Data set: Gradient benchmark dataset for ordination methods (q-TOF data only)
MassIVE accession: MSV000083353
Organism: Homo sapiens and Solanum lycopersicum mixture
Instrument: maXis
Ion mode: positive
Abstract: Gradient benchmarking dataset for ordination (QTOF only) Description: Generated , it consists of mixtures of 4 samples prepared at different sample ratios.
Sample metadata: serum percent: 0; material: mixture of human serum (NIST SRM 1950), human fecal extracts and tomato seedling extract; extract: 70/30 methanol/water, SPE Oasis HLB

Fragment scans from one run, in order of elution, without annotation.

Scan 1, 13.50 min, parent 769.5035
Big peaks (40-100%) | 184.0733 767.4624
Mid-size peaks (10-40%) | 491.2585 492.2655 519.2889 712.5835
Small peaks (0-10%) | 120.0886 129.0540 185.0764 255.2131 265.0451 307.2381 313.2145 314.2773 333.2484 360.2990 489.2408 520.2905 597.4855 694.5715 767.3636

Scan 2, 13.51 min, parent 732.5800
Big peaks (40-100%) | 184.0724
Mid-size peaks (10-40%) | 262.2509 280.2633 298.2730 534.4901 552.5023 553.4998
Small peaks (0-10%) | 133.1003 134.9797 185.0784 245.2239 263.2373 263.2556 272.2583 281.2680 314.2653 344.2776 535.4952 570.5096 571.5087 619.4619 620.4728

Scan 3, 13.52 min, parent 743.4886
Big peaks (40-100%) | 184.0736 491.2603 493.2862
Mid-size peaks (10-40%) | 95.0875 148.9985 150.0616 155.0380 161.1367 284.8221 307.2226 308.2245 323.2050 323.2656 333.2414 471.2871 583.4462 601.4848 601.5200 603.5375 604.5412 619.4672 741.5301

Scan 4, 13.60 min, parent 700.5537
Big peaks (40-100%) | 184.0725 248.2378 262.2534
Mid-size peaks (10-40%) | 231.2056 236.2361 249.2432 250.2489 258.2408 263.2531 280.2593 502.4647
Small peaks (0-10%) | 145.0932 147.1181 233.2273 264.2521 266.2509 272.2498 351.2220 490.4611 503.4643 504.4824 520.4751

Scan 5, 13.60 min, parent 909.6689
Big peaks (40-100%) | 305.9791
Mid-size peaks (10-40%) | 257.2369 267.1497 304.0069 306.9797 335.2415

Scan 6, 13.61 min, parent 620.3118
Big peaks (40-100%) | 540.0066 561.2862
Mid-size peaks (10-40%) | 393.9715 475.9932 477.9909 558.0167 562.2888 593.2763
Small peaks (0-10%) | 331.9540 413.9761 415.9738 455.9899 457.9829 459.2182 460.2280 461.2346 473.2355 533.2538 541.0101 563.2939 575.2653 594.2807

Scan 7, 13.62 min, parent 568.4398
Big peaks (40-100%) | 119.0847 145.1008 157.1023 159.1151 171.1174 185.1328
Mid-size peaks (10-40%) | 105.0687 131.0845 133.1011 147.1164 169.1009 173.1328 175.1470 183.1154 191.1417 197.1319 199.1459 209.1332 210.1367 211.1474 223.1448 338.2602

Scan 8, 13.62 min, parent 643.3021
Big peaks (40-100%) | 282.2737 387.1581 539.2585 640.5429 641.5573

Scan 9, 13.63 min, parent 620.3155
Big peaks (40-100%) | 561.2855
Mid-size peaks (10-40%) | 477.9898 540.0060 562.2883 593.2764
Small peaks (0-10%) | 393.9698 413.9766 415.9720 455.9879 459.2182 460.2255 461.2333 473.2334 475.9936 505.2269 533.2548 541.0092 558.0168 563.2916 575.2639 589.2811 594.2823

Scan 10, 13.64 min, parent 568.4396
Big peaks (40-100%) | 119.0844 133.0999 145.1006 147.1167 157.1000 159.1148 171.1159 173.1316 183.1162 185.1326 197.1323 209.1321
Mid-size peaks (10-40%) | 105.0693 121.0994 131.0854 143.0848 169.1014 175.1473 195.1158 199.1485 211.1480 223.1470

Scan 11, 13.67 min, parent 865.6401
Big peaks (40-100%) | 137.0546

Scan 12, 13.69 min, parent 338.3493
Big peaks (40-100%) | 93.0683 95.0847 97.0636 97.1000 100.0745 107.0838 109.1000 111.0798 111.1160 114.0892 121.1001 125.0954 135.1168 149.1314
Mid-size peaks (10-40%) | 128.1059 139.1117 142.1223 163.1479 212.1994 296.3299 303.3048 321.3148

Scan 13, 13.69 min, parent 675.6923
Big peaks (40-100%) | 338.3404
Mid-size peaks (10-40%) | 303.3041 321.3146 339.3453
Small peaks (0-10%) | 97.1012 109.0981 111.1148 114.0885 128.1092 135.1159 137.1328 149.1320 163.1495 170.1530 184.0725 184.1693 198.1849 212.1987 240.2313 254.2472 304.3071 322.3200

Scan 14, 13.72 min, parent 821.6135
Big peaks (40-100%) | 106.0415 184.0737 241.0901 259.1587 283.0167 334.2680 538.5071 560.5023 561.5004 578.5200

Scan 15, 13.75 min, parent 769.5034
Big peaks (40-100%) | 491.2617 519.2944
Mid-size peaks (10-40%) | 184.0731 492.2643 520.2955
Small peaks (0-10%) | 97.0270 121.0997 127.0369 133.1023 145.0493 203.0546 307.2273 308.2295 335.2558 469.2760 493.2668 519.2303 521.3011 607.4470 712.5960

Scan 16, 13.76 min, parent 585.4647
Big peaks (40-100%) | 95.0847 109.1007 119.0856 121.1005 133.1002 135.1152 145.1010 147.1142 149.1326 159.1160 161.1315 173.1303 175.1470 187.1476 215.1808 233.1910 261.2218 307.2265 335.2572 493.4037 511.4164 567.4419

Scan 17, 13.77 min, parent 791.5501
Big peaks (40-100%) | 184.0729
Mid-size peaks (10-40%) | 179.1412 240.0868 307.2206 335.2626 400.3267 497.3019 499.3222 504.3488 535.2856 536.2885 788.4605 789.5441

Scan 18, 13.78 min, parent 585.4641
Big peaks (40-100%) | 95.0844 109.1002 119.0849 121.0999 133.0997 135.1161 145.1006 147.1162 149.1323 159.1167 161.1319 173.1320 175.1466 187.1479 215.1789 233.1900 259.2051 261.2209 307.2270 335.2593 493.4036 567.4395

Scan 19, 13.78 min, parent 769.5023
Big peaks (40-100%) | 491.2602 519.2921
Mid-size peaks (10-40%) | 492.2617 520.2964
Small peaks (0-10%) | 121.1003 184.0734 185.0419 203.0544 243.0855 307.2255 335.2556 469.2789 493.2651

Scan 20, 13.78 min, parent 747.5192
Big peaks (40-100%) | 307.2263 335.2571
Mid-size peaks (10-40%) | 109.1002 121.1000 133.1008 135.1153 145.0998 147.1174 149.1320 159.1168 161.1320 184.0715 215.1787 233.1897 261.2210 308.2299 336.2614 585.4512
Small peaks (0-10%) | 107.0847 173.1322 231.1728 586.4544

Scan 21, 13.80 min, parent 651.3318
Big peaks (40-100%) | 559.2686 619.2901
Mid-size peaks (10-40%) | 560.2738 587.2670 620.2943
Small peaks (0-10%) | 459.2206 460.2196 473.2298 486.1986 503.2514 513.2267 531.2396 545.2563 549.2897 561.2738 577.2819 578.2930 588.2707 589.2664 591.2974 619.1920 621.2977

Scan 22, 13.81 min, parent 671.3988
Big peaks (40-100%) | 308.2951
Mid-size peaks (10-40%) | 286.0262 309.2979 318.0518
Small peaks (0-10%) | 287.0294 288.0241 310.3036 319.0583 320.0498 333.2063 346.0844 347.0887 348.0784 364.0963 365.0993 366.0904 389.2325 390.1087 407.1347 643.2841 669.4713

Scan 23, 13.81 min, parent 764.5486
Big peaks (40-100%) | 184.0729 307.2270 335.2577
Mid-size peaks (10-40%) | 121.0996 233.1896 261.2215 308.2313 336.2593 491.2586
Small peaks (0-10%) | 95.0852 123.1164 133.0969 135.1159 145.0971 147.1158 159.1134 185.0758 213.1656 215.1832 243.2102 567.4417 653.4758

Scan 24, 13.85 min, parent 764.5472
Big peaks (40-100%) | 184.0723 307.2270
Mid-size peaks (10-40%) | 308.2299 335.2561
Small peaks (0-10%) | 91.0407 93.0709 119.0826 133.1012 135.1153 147.1198 159.1104 161.1339 185.0775 215.1784 233.1900 261.2200 309.2311 336.2633 491.2596 567.4360 568.4371 585.4586

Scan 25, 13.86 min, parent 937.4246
Big peaks (40-100%) | 769.4844 935.5622
Mid-size peaks (10-40%) | 657.3410 770.4948 935.1707
Small peaks (0-10%) | 93.0701 233.1974 305.1906 491.2575 519.3255 681.3512 771.4977 934.1796

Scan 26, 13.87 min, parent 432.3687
Big peaks (40-100%) | 191.1061
Mid-size peaks (10-40%) | 151.0747 152.0833 164.0816 189.0895
Small peaks (0-10%) | 95.0872 109.1016 121.0639 135.0804 149.0582 150.0661 163.1106 165.0883 176.0820 177.0901 188.0846 189.1243 190.0871 192.1108 203.1031 205.1210 295.3000

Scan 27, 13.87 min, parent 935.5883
Big peaks (40-100%) | 769.4802
Mid-size peaks (10-40%) | 97.0290 312.2535 347.0916 657.3470 681.3466 682.3503 770.4779 770.5056 773.5120
Small peaks (0-10%) | 379.2922 571.4162 658.3509 933.1707

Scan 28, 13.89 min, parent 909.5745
Big peaks (40-100%) | 653.3161 654.3226 659.3574 769.4866 770.4841
Mid-size peaks (10-40%) | 305.9789 307.2255 335.2618 491.2564 655.3176 660.3627 661.3817 747.5136 748.5147
Small peaks (0-10%) | 862.4809

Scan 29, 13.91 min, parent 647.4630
Big peaks (40-100%) | 335.1819 391.2138
Mid-size peaks (10-40%) | 313.2688 336.1839 645.4365 645.4869
Small peaks (0-10%) | 123.0780 277.1730 392.1922 520.3973

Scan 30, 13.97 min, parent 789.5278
Big peaks (40-100%) | 184.0725
Mid-size peaks (10-40%) | 185.0748 186.0758
Small peaks (0-10%) | 486.2584 497.3089 498.3105 533.2802 618.4722 619.4901

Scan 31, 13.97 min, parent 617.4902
Big peaks (40-100%) | 477.9942 540.0062 558.0191
Mid-size peaks (10-40%) | 109.0961 184.9839 331.9593 335.2247 393.9666 395.9763 415.9714 455.9772 476.0000 561.2898 615.4783
Small peaks (0-10%) | 290.0156 353.9606 413.9885 457.9788 519.9978 602.0198

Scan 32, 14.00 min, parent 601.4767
Big peaks (40-100%) | 121.1000 184.9501 204.1503 282.1910 295.1155 304.2637 557.9963

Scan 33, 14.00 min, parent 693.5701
Big peaks (40-100%) | 552.5344
Mid-size peaks (10-40%) | 326.3076 553.5396
Small peaks (0-10%) | 110.1053 124.1216 133.0961 151.0747 284.2911 308.3002 309.2622 310.3094 321.2389 327.3085 340.3231 439.3739 524.5054 534.5255 552.4723 554.5417 642.0222 691.5620

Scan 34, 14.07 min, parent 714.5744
Big peaks (40-100%) | 262.2536
Mid-size peaks (10-40%) | 263.2541 516.4769
Small peaks (0-10%) | 135.1149 149.1322 184.0711 233.2274 245.2230 250.2504 251.2618 264.2695 272.2592 280.2632 281.2656 504.4793 505.3959 505.4759 517.4901 518.4908 534.4951 535.4968 696.5565

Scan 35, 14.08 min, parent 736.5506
Big peaks (40-100%) | 184.0713
Mid-size peaks (10-40%) | 134.9839 186.0707 191.1760 219.1767 264.2680 273.0823 282.2776 300.2912 304.2618 311.1978 343.2998 482.3069 536.5128 554.5112 555.5170 572.5366 609.4649 623.4277 624.4446 627.4501 734.5406

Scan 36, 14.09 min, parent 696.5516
Big peaks (40-100%) | 262.2532
Mid-size peaks (10-40%) | 263.2566 516.4772 553.5336
Small peaks (0-10%) | 107.0870 149.1310 184.0767 219.2054 245.2207 250.2526 251.2599 272.2565 280.2608 442.3152 517.4783 518.4940 524.5020 552.5484 554.5342 598.4773 622.0283 623.0379

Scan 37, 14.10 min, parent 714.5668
Big peaks (40-100%) | 262.2524
Mid-size peaks (10-40%) | 250.2523 263.2559 280.2635 516.4747
Small peaks (0-10%) | 121.1001 233.2258 245.2262 251.2570 254.2476 264.2606 272.2579 281.2667 504.4771 505.4792 517.4794 518.4919 519.4938 534.4851 535.4890 696.5366 697.5422

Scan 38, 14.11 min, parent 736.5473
Big peaks (40-100%) | 184.0717 482.3110
Mid-size peaks (10-40%) | 320.2562 554.5133 556.4753 627.4589

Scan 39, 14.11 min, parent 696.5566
Big peaks (40-100%) | 262.2526
Mid-size peaks (10-40%) | 263.2550 280.2649
Small peaks (0-10%) | 107.0840 233.2270 245.2233 246.2175 250.2558 251.2561 254.2480 264.2573 272.2559 504.4742 516.4758 517.4835 518.4876 534.4859 534.5262 552.5373 553.5379 571.4726 622.0394

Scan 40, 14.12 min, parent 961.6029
Big peaks (40-100%) | 681.3460 683.3499
Mid-size peaks (10-40%) | 337.2723 521.3037 682.3461 684.3765 736.5255 737.5350 799.5278 800.5397
Small peaks (0-10%) | 145.0487 262.2287 312.0685 336.2703 683.2805 685.3678

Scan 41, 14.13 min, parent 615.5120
Big peaks (40-100%) | 121.1001 147.1138 149.1311 173.1313 261.2237 335.2584 337.2713 597.4852
Mid-size peaks (10-40%) | 95.0845 105.0684 119.0843 135.1156 137.1334 145.1008 159.1160 161.1319 175.1446 187.1481 245.2247 338.2747 523.4502 541.4610

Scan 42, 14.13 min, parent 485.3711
Big peaks (40-100%) | 228.2325
Mid-size peaks (10-40%) | 200.2004 229.2287 255.2391 283.2346 283.2645 311.2910 483.3511

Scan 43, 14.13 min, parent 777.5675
Big peaks (40-100%) | 335.2571 337.2744
Mid-size peaks (10-40%) | 95.0856 109.0997 121.1003 123.1179 139.1093 161.1298 163.1467 175.1489 184.0719 189.1615 261.2182 263.2327 285.2186 317.2438 336.2598 338.2766 339.2841 597.4993 615.5006 616.4933

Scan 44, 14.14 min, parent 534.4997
Big peaks (40-100%) | 262.2525
Mid-size peaks (10-40%) | 94.0644 250.2590 263.2561 280.2620 282.2815
Small peaks (0-10%) | 82.0658 97.0742 105.0679 107.0850 121.0940 133.1042 233.2210 281.2751

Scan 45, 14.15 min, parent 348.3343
Big peaks (40-100%) | 83.0463 138.0907 151.0998 166.1232 231.1642 263.2392

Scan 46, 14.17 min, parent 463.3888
Big peaks (40-100%) | 139.0745
Mid-size peaks (10-40%) | 125.0591 177.0883 347.3279
Small peaks (0-10%) | 95.0601 99.0433 109.0981 125.1344 127.0743 141.0757 145.1012 149.0582 159.1139 169.0875 225.0430 249.1868 301.2490 374.3063 417.3678 418.3721 445.3628 461.4012

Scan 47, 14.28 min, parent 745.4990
Big peaks (40-100%) | 184.0724
Mid-size peaks (10-40%) | 491.2604 492.2727 495.2896 550.5193
Small peaks (0-10%) | 97.1044 106.0790 111.1140 149.0423 151.1116 155.1033 165.1645 167.0548 185.0869 246.2417 311.2677 324.3152 467.2548 496.2970 551.5270 603.5321 617.4527

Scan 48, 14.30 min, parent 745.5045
Big peaks (40-100%) | 184.0739 491.2631 492.2628 495.2966
Mid-size peaks (10-40%) | 493.2637 496.2972 550.5281
Small peaks (0-10%) | 101.0200 121.0977 127.0337 149.0953 185.0761 237.2241 243.0804 307.2228 311.2656 312.2639 324.3308 551.5217 603.5405 617.4557 619.4609

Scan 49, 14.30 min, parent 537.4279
Big peaks (40-100%) | 313.2743
Mid-size peaks (10-40%) | 119.0824 133.1010 145.1034 147.1162 171.1176 189.1239 207.1356 256.2631 281.1792 282.2805 283.2813 314.2754 519.3896 520.4077
Small peaks (0-10%) | 91.0549 95.0818 143.0876 161.1328 162.1347 282.1805 535.2653

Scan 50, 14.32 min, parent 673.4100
Big peaks (40-100%) | 308.2944
Mid-size peaks (10-40%) | 156.1372 309.3003 316.0768 334.0871 671.4799
Small peaks (0-10%) | 100.0793 142.1228 163.1479 200.1660 208.0573 215.1806 288.0433 290.0406 299.2600 308.2409 335.0925 355.2595 373.2777 494.4948 641.3758 643.3617

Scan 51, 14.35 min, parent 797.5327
Big peaks (40-100%) | 184.0737 795.5050
Mid-size peaks (10-40%) | 342.2799 375.2446 385.3112 519.2913 538.5137 539.5238
Small peaks (0-10%) | 312.2843 579.3785 657.4987 669.4703

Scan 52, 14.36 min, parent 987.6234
Big peaks (40-100%) | 681.3433 709.3762 745.4862

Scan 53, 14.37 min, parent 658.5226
Big peaks (40-100%) | 377.2655
Mid-size peaks (10-40%) | 125.0213 375.2551 378.2675
Small peaks (0-10%) | 113.0613 175.1407 184.8890 376.2479 547.4028 621.4675

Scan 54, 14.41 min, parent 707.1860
Big peaks (40-100%) | 184.0723 357.0678
Mid-size peaks (10-40%) | 147.1147 223.0609 224.0636 225.0473 286.0121 287.0076 299.0602 300.0660 301.0603 335.2534 355.0673 356.0706 358.0652 359.0265 360.0295 361.0269 372.1045 431.0948 595.4690 597.4921

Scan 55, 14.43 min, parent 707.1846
Big peaks (40-100%) | 184.0728 223.0652 299.0625 301.0598 355.0690 356.0703 357.0689
Mid-size peaks (10-40%) | 167.0552 224.0645 225.0443 285.0081 286.0071 287.0089 300.0633 358.0700 359.0295 360.0276 361.0266 362.0259 373.0979 431.0907 597.4818

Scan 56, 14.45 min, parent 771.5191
Big peaks (40-100%) | 184.0724 493.2766 494.2778 519.2936
Mid-size peaks (10-40%) | 179.1435 185.0743 313.2729 520.2978
Small peaks (0-10%) | 99.0437 195.0010 243.0889 277.1817 335.2534 471.3000 491.2632 521.2974 589.4862 609.4343 610.4368 614.4479 769.4894 769.5891

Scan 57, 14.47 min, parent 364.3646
Big peaks (40-100%) | 119.0855 240.2593 308.2948
Mid-size peaks (10-40%) | 86.0571 151.1150

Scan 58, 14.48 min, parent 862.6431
Big peaks (40-100%) | 264.2695
Mid-size peaks (10-40%) | 265.2736 502.4974 520.5063 521.5112
Small peaks (0-10%) | 114.0879 252.2688 266.2867 282.2767 283.0276 283.2807 490.4705 503.5038 522.5152 844.5974

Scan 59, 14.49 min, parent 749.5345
Big peaks (40-100%) | 309.2425 335.2566
Mid-size peaks (10-40%) | 123.1172 135.1142 145.0970 147.1172 149.1293 159.1177 184.0740 217.1971 261.2230 310.2444 336.2619 355.2658 587.4727 709.3806
Small peaks (0-10%) | 133.1001 235.2051 333.2386 337.2692 569.4569 710.3862

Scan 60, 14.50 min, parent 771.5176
Big peaks (40-100%) | 493.2776 519.2944
Mid-size peaks (10-40%) | 184.0725 491.2638 494.2809 520.2994
Small peaks (0-10%) | 123.1152 145.0486 185.0414 235.2038 243.0833 309.2402 335.2595 471.2974 495.2845 521.3072

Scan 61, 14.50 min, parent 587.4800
Big peaks (40-100%) | 95.0854 107.0852 109.0997 119.0836 121.0996 123.1142 133.1024 135.1157 145.0993 147.1168 149.1319 161.1331 173.1312 187.1476 215.1796 217.1946 261.2225 309.2427 335.2565 495.4174 569.4549 570.4557

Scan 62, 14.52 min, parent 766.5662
Big peaks (40-100%) | 184.0734 309.2400 337.2727
Mid-size peaks (10-40%) | 95.0850 107.0835 135.1172 147.1168 179.1422 185.0745 215.1798 307.2272 308.2327 310.2549 335.2574 491.2605 569.4614
Small peaks (0-10%) | 117.0917 233.1924 261.2194 337.2122 493.2771 651.4642

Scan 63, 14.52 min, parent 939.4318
Big peaks (40-100%) | 771.4975 772.5051
Mid-size peaks (10-40%) | 491.2701 773.5024
Small peaks (0-10%) | 97.0303 492.2769 493.2797 494.2749 519.2979 774.5062
